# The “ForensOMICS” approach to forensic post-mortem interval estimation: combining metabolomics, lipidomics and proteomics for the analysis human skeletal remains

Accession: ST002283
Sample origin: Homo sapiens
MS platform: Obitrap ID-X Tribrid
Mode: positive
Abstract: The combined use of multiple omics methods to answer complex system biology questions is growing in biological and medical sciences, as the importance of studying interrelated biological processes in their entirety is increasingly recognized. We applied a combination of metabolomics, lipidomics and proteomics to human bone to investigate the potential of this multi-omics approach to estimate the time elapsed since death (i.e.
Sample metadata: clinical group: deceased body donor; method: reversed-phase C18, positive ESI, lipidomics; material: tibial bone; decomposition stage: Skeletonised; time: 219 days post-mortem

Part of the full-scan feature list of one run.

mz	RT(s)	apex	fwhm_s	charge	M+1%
542.4273	712	2.1e5	17	-	-
760.7561	712	2.1e5	10	-	-
989.6799	712	2.1e5	5	-	-
514.4230	712	2.0e5	7	-	-
441.3308	712	2.0e5	4	-	-
1126.8325	712	1.9e5	6	-	-
487.3625	712	1.9e5	8	-	-
934.7880	712	1.9e5	3	-	-
514.3774	712	1.8e5	5	-	-
627.4385	712	1.8e5	11	-	-
686.4726	712	1.8e5	7	-	-
810.7558	714	7.8e5	5	1	48
696.5766	714	6.1e5	9	1	64
922.7874	714	4.9e5	6	-	-
950.8178	714	2.7e5	4	1	54
766.7663	714	1.8e5	5	-	-
802.6515	714	2.6e5	3	1	63
824.7654	715	1.0e6	8	1	55
578.4152	715	4.3e5	21	-	-
1138.9244	716	2.0e5	7	1	110
576.5524	716	1.9e5	6	-	-
602.5677	717	3.9e5	7	1	50
799.6808	717	3.9e5	5	1	47
776.5749	717	9.6e5	3	1	38
747.5691	717	9.3e5	6	-	-
816.6431	717	8.9e5	3	-	-
876.6635	717	8.3e5	2	1	38
879.6133	717	8.1e5	2	-	-
821.5723	717	8.0e5	3	-	-
578.0803	717	7.6e5	6	-	-
772.6164	717	7.6e5	6	-	-
920.6902	717	7.2e5	3	1	50
878.6431	717	7.1e5	3	-	-
788.7146	717	7.1e5	10	1	56
1008.7430	717	7.0e5	3	1	56
791.5958	717	7.0e5	2	-	-
964.7164	717	6.9e5	3	-	-
901.6271	717	6.7e5	3	-	-
716.5174	717	6.7e5	10	1	55
689.5261	717	6.6e5	6	-	-
